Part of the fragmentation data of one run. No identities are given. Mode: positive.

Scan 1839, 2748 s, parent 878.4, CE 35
<pre>
480.5;6%
533.3;4%
536.3;5%
551.3;12%
579.5;7%
648.3;4%
650.4;7%
651.4;5%
664.5;9%
666.4;5%
692.6;10%
733.6;4%
737.5;4%
741.6;4%
744.5;4%
747.5;6%
748.5;6%
749.4;4%
752.2;4%
761.4;15%
762.5;5%
763.5;7%
764.7;7%
765.5;53%
779.5;14%
832.4;5%
833.4;16%
834.7;5%
835.8;6%
842.3;6%
843.4;17%
850.4;70%
859.9;15%
860.6;78%
861.5;100%
863.3;5%
</pre>

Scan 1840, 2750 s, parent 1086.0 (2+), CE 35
<pre>
498.4;11%
499.3;4%
566.4;3%
594.3;5%
611.4;16%
612.3;10%
629.3;12%
784.5;2%
839.5;3%
886.5;6%
1007.1;3%
1009.6;4%
1010.6;2%
1049.6;14%
1050.6;4%
1068.6;3%
1122.5;3%
1162.6;11%
1163.7;3%
1275.7;4%
1277.1;3%
1285.7;4%
1332.8;9%
1333.8;4%
1387.3;4%
1388.2;6%
1542.9;100%
1543.9;51%
1560.7;3%
1561.7;3%
1655.9;4%
1656.8;4%
1673.9;10%
1674.8;6%
1899.8;4%
1901.3;2%
</pre>

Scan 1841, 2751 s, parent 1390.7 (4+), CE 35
<pre>
845.5;27%
932.5;27%
951.4;71%
952.3;25%
1045.7;38%
1120.7;33%
1201.1;44%
1201.9;87%
1315.9;37%
1316.6;33%
1334.2;30%
1335.0;31%
1338.1;29%
1343.5;64%
1344.4;26%
1429.6;27%
1437.4;35%
1438.1;83%
1474.9;43%
1480.6;84%
1517.9;44%
1523.9;45%
1543.8;26%
1549.8;25%
1555.7;45%
1556.5;33%
1561.6;79%
1580.4;31%
1594.4;100%
1595.2;32%
1614.1;33%
1632.7;82%
1633.4;35%
1670.8;49%
1708.6;32%
1830.1;46%
</pre>

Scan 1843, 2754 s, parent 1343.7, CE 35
<pre>
848.6;4%
1048.6;6%
1089.6;4%
1118.7;4%
1180.5;9%
1213.5;7%
1216.3;7%
1217.3;64%
1218.0;18%
1231.2;5%
1247.5;7%
1255.3;9%
1258.8;100%
1266.6;18%
1267.4;9%
1270.3;4%
1277.8;4%
1279.9;10%
1280.7;7%
1288.2;32%
1316.1;6%
1317.4;26%
1318.2;13%
1322.1;10%
1326.0;8%
1326.9;7%
</pre>

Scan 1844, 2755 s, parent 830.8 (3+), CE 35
<pre>
397.2;9%
510.3;9%
516.3;18%
567.3;10%
580.4;10%
581.5;20%
635.6;16%
644.6;32%
701.0;13%
714.4;9%
728.4;9%
769.7;12%
782.6;24%
799.6;22%
812.6;12%
813.3;10%
881.9;27%
882.7;27%
890.2;26%
955.8;100%
956.6;22%
963.6;68%
991.0;82%
991.6;70%
992.2;30%
999.1;67%
1047.5;32%
1048.3;71%
1055.5;44%
1104.1;35%
1104.8;60%
1112.1;23%
1153.6;24%
1154.3;30%
1161.9;10%
1203.6;10%
</pre>

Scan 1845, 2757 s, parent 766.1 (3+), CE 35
<pre>
418.2;32%
489.2;42%
505.3;18%
509.8;24%
631.4;17%
639.9;18%
649.3;56%
652.3;23%
687.4;21%
696.3;75%
704.3;32%
705.0;16%
737.4;46%
743.3;18%
744.1;21%
747.3;61%
748.2;69%
749.3;41%
756.9;19%
810.4;20%
819.6;16%
824.5;58%
825.2;20%
888.5;18%
890.7;19%
904.6;44%
905.5;100%
931.4;19%
935.4;15%
940.2;38%
995.7;19%
1004.3;83%
1018.5;52%
1037.4;25%
1061.7;20%
1150.5;20%
</pre>

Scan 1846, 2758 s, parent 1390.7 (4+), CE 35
<pre>
758.5;20%
837.2;34%
878.5;22%
932.7;22%
951.4;76%
1045.6;40%
1120.6;28%
1201.5;98%
1202.5;28%
1224.5;24%
1314.8;20%
1316.0;51%
1334.3;36%
1335.1;20%
1343.7;63%
1372.6;19%
1373.7;22%
1437.3;50%
1438.2;66%
1480.2;22%
1480.9;60%
1499.8;20%
1505.8;60%
1517.9;20%
1542.9;19%
1556.4;20%
1561.5;100%
1580.6;22%
1588.7;33%
1594.0;28%
1594.7;41%
1627.4;31%
1632.9;90%
1669.9;24%
1709.1;26%
1830.0;33%
</pre>

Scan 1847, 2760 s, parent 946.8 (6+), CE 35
<pre>
389.3;20%
394.4;25%
402.0;44%
445.4;33%
498.2;21%
500.3;29%
530.2;29%
569.1;22%
609.6;23%
732.1;29%
752.5;26%
795.6;52%
822.8;20%
843.7;29%
873.4;45%
893.6;45%
902.7;37%
915.0;21%
917.6;61%
928.5;36%
1075.9;44%
1076.7;39%
1098.8;29%
1124.8;21%
1133.4;30%
1137.3;51%
1163.6;35%
1182.7;100%
1183.7;43%
1232.5;43%
1256.1;20%
1334.1;36%
1389.4;33%
1539.2;28%
1672.0;36%
1690.2;23%
</pre>

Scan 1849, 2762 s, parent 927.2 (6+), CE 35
<pre>
758.4;29%
762.2;19%
771.2;12%
779.9;18%
780.5;13%
845.6;12%
854.2;19%
858.5;26%
859.4;11%
882.2;45%
896.9;20%
900.3;55%
903.9;100%
904.7;12%
912.7;13%
957.5;24%
964.1;13%
968.5;50%
972.8;32%
990.5;17%
991.3;15%
1001.1;23%
1008.9;19%
1033.9;17%
1110.3;15%
1110.9;17%
1129.8;82%
1138.1;22%
1138.8;17%
1144.2;35%
1157.8;14%
1182.1;24%
1196.8;22%
1201.3;89%
1291.3;12%
1296.8;23%
</pre>

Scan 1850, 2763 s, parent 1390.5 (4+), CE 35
<pre>
836.9;40%
932.5;39%
951.4;57%
1045.5;25%
1120.7;25%
1201.6;77%
1202.6;53%
1311.7;24%
1316.1;54%
1343.4;31%
1344.3;38%
1375.1;26%
1429.0;30%
1437.5;83%
1438.5;54%
1474.7;31%
1481.0;100%
1481.7;34%
1505.9;33%
1506.7;28%
1517.9;43%
1524.0;51%
1543.6;25%
1555.5;30%
1556.6;36%
1560.9;29%
1561.8;87%
1580.2;30%
1588.6;27%
1594.6;53%
1595.2;63%
1627.4;34%
1632.7;54%
1633.4;48%
1671.0;44%
1830.6;30%
</pre>

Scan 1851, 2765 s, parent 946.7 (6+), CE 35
<pre>
324.1;30%
467.5;33%
504.1;62%
548.6;72%
648.8;55%
685.3;45%
696.2;34%
709.6;38%
755.7;49%
780.0;100%
781.7;29%
813.3;29%
815.4;41%
818.8;38%
831.5;68%
849.7;44%
876.0;29%
890.5;52%
911.3;57%
912.5;25%
916.8;50%
924.4;58%
928.4;53%
929.5;68%
935.6;52%
964.5;67%
1110.9;51%
1125.4;50%
1130.2;75%
1203.0;37%
1220.2;28%
1234.7;65%
1296.4;42%
1297.4;49%
1335.2;30%
1516.0;44%
</pre>

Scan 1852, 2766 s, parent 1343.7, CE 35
<pre>
1078.3;11%
1111.7;14%
1194.0;11%
1213.3;36%
1217.4;100%
1218.3;16%
1230.2;18%
1231.2;13%
1258.7;92%
1259.8;16%
1260.6;10%
1265.9;15%
1267.1;47%
1270.5;14%
1276.4;18%
1279.4;13%
1280.0;19%
1287.3;19%
1288.1;43%
1294.7;11%
1311.3;10%
1312.4;16%
1316.0;22%
1317.3;46%
1318.3;29%
1321.0;34%
1322.0;14%
1322.7;16%
1325.8;25%
1326.5;20%
</pre>

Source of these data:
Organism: Homo sapiens
MS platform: Thermo LTQ XL
Preparation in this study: Sweat pooled, frozen, lyophilized; SDS-PAGE in 2 gels (175 ug peptides or 2 ug protein), slices excised, in-gel digested, reversed-phase nanoLC-MS/MS (Easy-Spray PepMap) on LTQ XL.
Material: sweat
Method: gel loaded with 2ug_Protein
Fraction: gel slice B
Treatment: exercise on treadmill
Study: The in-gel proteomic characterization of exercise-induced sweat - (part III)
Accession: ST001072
